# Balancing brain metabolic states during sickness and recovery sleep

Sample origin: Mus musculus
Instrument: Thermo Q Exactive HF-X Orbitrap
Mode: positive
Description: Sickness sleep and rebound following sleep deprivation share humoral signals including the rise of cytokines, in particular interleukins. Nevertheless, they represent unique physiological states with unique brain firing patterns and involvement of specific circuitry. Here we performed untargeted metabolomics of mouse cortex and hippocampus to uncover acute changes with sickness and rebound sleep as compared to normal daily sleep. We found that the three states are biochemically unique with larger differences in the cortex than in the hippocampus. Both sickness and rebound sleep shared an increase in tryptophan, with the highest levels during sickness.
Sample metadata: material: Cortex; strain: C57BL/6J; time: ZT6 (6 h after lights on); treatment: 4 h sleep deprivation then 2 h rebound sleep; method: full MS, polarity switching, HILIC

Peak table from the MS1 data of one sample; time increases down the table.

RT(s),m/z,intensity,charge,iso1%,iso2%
209,194.0844,4.7e6,-,-,-
209,239.1387,4.2e6,-,-,-
209,172.2058,1.6e6,1,12,-
209,326.3776,6.2e5,1,25,-
211,98.0712,1.9e6,-,-,-
211,140.0818,6.5e5,-,-,-
211,137.0821,4.9e5,-,-,-
211,110.0712,4.6e5,-,-,-
211,97.0760,4.1e5,-,-,-
211,146.0811,3.5e5,-,-,-
211,123.0664,3.3e5,-,-,-
215,134.1175,3.2e5,-,-,-
218,144.0655,1.0e6,-,-,-
220,239.1387,4.3e6,-,-,-
220,162.0760,1.6e6,1,7,-
220,245.1493,1.0e6,1,12,-
220,253.1279,4.7e5,-,-,-
221,180.0323,5.4e5,-,-,-
221,120.0654,3.2e5,-,-,-
222,85.0760,8.4e5,-,-,-
222,110.0712,4.5e5,-,-,-
222,396.0813,4.1e5,-,-,-
222,189.1119,3.8e5,-,-,-
222,103.0865,3.2e5,-,-,-
226,132.0655,1.7e6,-,-,-
227,239.1387,4.2e6,-,-,-
227,114.0549,1.1e6,-,-,-
227,212.0704,3.7e5,-,-,-
231,232.1541,6.1e6,1,10,-
231,67.0247,1.7e6,-,-,-
233,159.0763,3.9e5,-,-,-
235,269.1011,5.4e6,-,-,-
235,114.0661,2.8e6,-,-,-
235,137.0650,2.8e6,-,-,-
235,241.0581,5.8e5,-,-,-
235,67.2753,4.0e5,-,-,-
235,268.1361,3.3e5,-,-,-
235,212.0710,3.2e5,-,-,-
236,139.0501,1.9e6,1,8,-
236,257.1127,3.5e5,-,-,-
237,119.0351,7.3e5,-,-,-
237,419.1306,3.1e5,-,-,-
238,135.1015,2.8e6,-,-,-
238,268.0895,1.3e6,-,-,-
238,212.1198,4.5e5,-,-,-
238,191.0854,3.8e5,-,-,-
239,268.0946,5.5e6,1,8,-
239,194.0844,5.2e6,1,11,-
239,125.0708,4.5e6,-,-,-
239,95.0603,1.3e6,-,-,-
239,160.0617,3.5e5,-,-,-
240,268.1383,4.3e6,1,11,-
240,98.0712,2.0e6,-,-,-
240,85.0760,1.4e6,-,-,-
240,112.0866,1.4e6,-,-,-
240,99.0552,9.6e5,-,-,-
240,110.0712,8.7e5,-,-,-
240,97.0759,7.6e5,-,-,-
240,73.0647,5.1e5,-,-,-
240,332.3305,4.3e5,-,-,-
240,212.1016,3.8e5,-,-,-
241,268.0919,2.5e6,-,-,-
241,67.2755,7.5e5,-,-,-
241,450.0544,3.0e5,-,-,-
242,137.0587,2.3e6,-,-,-
242,136.0574,1.2e6,-,-,-
242,543.1855,1.2e6,1,17,-
242,214.0990,4.7e5,-,-,-
242,468.1160,3.1e5,-,-,-
242,178.0716,3.1e5,-,-,-
242,251.0465,3.0e5,-,-,-
242,371.0809,2.9e5,-,-,-
243,195.1226,6.2e5,-,-,-
243,150.0266,5.7e5,-,-,-
243,293.1037,5.2e5,-,-,-
243,309.1300,2.9e5,-,-,-
243,610.1830,2.9e5,-,-,-
245,67.0253,6.0e6,-,-,-
245,119.0351,1.4e6,-,-,-
245,67.2756,8.1e5,-,-,-
245,461.1804,7.4e5,-,-,-
245,67.2760,6.6e5,-,-,-
245,269.3844,6.1e5,-,-,-
245,266.8319,5.6e5,-,-,-
245,168.0688,4.2e5,-,-,-
245,389.0913,3.7e5,-,-,-
245,122.0599,3.1e5,-,-,-
246,268.1119,4.7e6,1,15,43
246,268.0689,4.6e6,1,13,-
246,294.1000,1.7e6,-,-,-
246,272.0961,1.3e6,2,26,-
246,172.2058,1.3e6,-,-,-
246,390.0875,1.3e6,-,-,-
246,372.0771,1.1e6,1,13,-
246,320.2426,7.6e5,-,-,-
246,290.0855,4.0e5,-,-,-
247,268.1404,3.8e6,1,12,-
247,268.0872,1.0e6,-,-,-
247,136.0749,1.0e6,-,-,-
247,136.0647,1.0e6,-,-,-
247,136.0492,1.0e6,-,-,-
247,269.1149,5.4e5,-,-,-
247,212.1009,4.9e5,-,-,-
247,212.1199,4.1e5,-,-,-
247,647.4578,3.5e5,-,-,-
248,98.0711,2.4e6,-,-,-
248,112.0868,1.9e6,-,-,-
248,110.0711,1.8e6,-,-,-
248,97.0759,1.1e6,-,-,-
248,99.0552,9.9e5,-,-,-
248,122.0711,9.8e5,-,-,-
248,140.0817,7.4e5,-,-,-
248,111.0915,7.4e5,-,-,-
248,84.0555,7.4e5,-,-,-
248,125.0820,4.7e5,-,-,-
248,109.0759,3.7e5,-,-,-
248,87.0552,3.4e5,-,-,-
248,447.1162,3.3e5,-,-,-
248,152.0817,3.3e5,-,-,-
248,112.0504,3.3e5,-,-,-
249,136.0585,1.1e6,-,-,-
249,179.0484,3.2e5,-,-,-
250,118.0861,3.9e6,-,-,-
250,115.0753,5.2e5,-,-,-
251,268.1154,1.3e6,-,-,-
251,127.0753,4.5e5,-,-,-
252,289.2480,5.5e5,-,-,-
252,212.0699,3.9e5,-,-,-
252,212.0890,3.8e5,-,-,-
254,268.1371,1.5e6,-,-,-
254,212.1010,4.7e5,-,-,-
254,212.0900,4.3e5,-,-,-
254,184.1696,3.2e5,-,-,-
255,104.0705,5.9e6,-,-,-
256,584.1954,4.6e5,-,-,-
256,212.0711,3.2e5,-,-,-
257,154.1073,2.6e6,-,-,-
257,258.1696,8.5e5,-,-,-
257,114.0757,7.0e5,-,-,-
257,118.0498,5.5e5,-,-,-
257,114.0637,4.9e5,-,-,-
258,149.0233,6.0e6,-,-,-
258,110.0712,5.1e5,-,-,-
259,199.0365,1.3e6,-,-,-
259,115.0631,7.8e5,-,-,-
259,276.1801,7.2e5,-,-,-
260,331.2222,7.3e5,1,20,-
260,368.1367,5.8e5,-,-,-
261,411.1664,4.8e5,-,-,-
261,206.1022,4.3e5,-,-,-
261,325.1535,3.3e5,-,-,-
261,227.1248,3.3e5,-,-,-
263,125.0709,4.2e6,-,-,-
263,412.1628,1.8e6,1,16,-
263,85.0760,1.1e6,-,-,-
263,123.1168,7.0e5,-,-,-
263,181.0528,3.0e5,-,-,-
264,71.0491,2.8e6,-,-,-
264,210.1143,8.2e5,-,-,-
264,114.0758,7.3e5,-,-,-
264,114.0685,6.3e5,-,-,-
264,114.0575,3.3e5,-,-,-
264,159.0650,3.2e5,-,-,-
264,114.0693,3.0e5,-,-,-
266,254.1403,4.4e6,-,-,-
266,253.1439,1.1e6,-,-,-
266,167.0914,4.7e5,-,-,-
266,201.0928,4.3e5,-,-,-
266,340.1769,3.1e5,-,-,-
267,237.1138,2.9e6,1,8,-
267,101.0708,9.1e5,-,-,-
267,137.0934,7.4e5,-,-,-
267,219.1033,4.1e5,-,-,-
267,394.1987,3.3e5,-,-,-
268,118.0862,4.0e6,-,-,-
268,132.1018,1.7e6,-,-,-
268,236.1173,5.7e5,-,-,-
268,259.0956,4.1e5,-,-,-
268,184.1179,3.0e5,-,-,-
268,283.1396,3.0e5,-,-,-
269,241.2034,4.5e6,2,29,-
269,160.0967,3.3e6,-,-,-
269,115.0865,3.8e5,-,-,-
270,383.2065,7.6e5,-,-,-
273,303.1217,3.7e6,1,10,-
273,384.2029,3.1e6,1,17,-
273,319.0956,7.7e5,-,-,-
273,447.1808,3.9e5,-,-,-
273,451.2450,3.2e5,-,-,-
274,171.1127,5.7e6,-,-,-
274,423.1822,2.4e6,1,15,8
274,137.0678,1.8e6,1,6,-
274,302.1254,7.9e5,-,-,-
274,137.0924,7.3e5,-,-,-
274,215.1084,6.0e5,-,-,-
274,187.1076,5.7e5,-,-,-
274,281.1467,5.5e5,-,-,-
275,160.0967,4.9e6,1,8,-
275,98.0712,4.4e6,-,-,-
275,101.0708,2.7e6,-,-,-
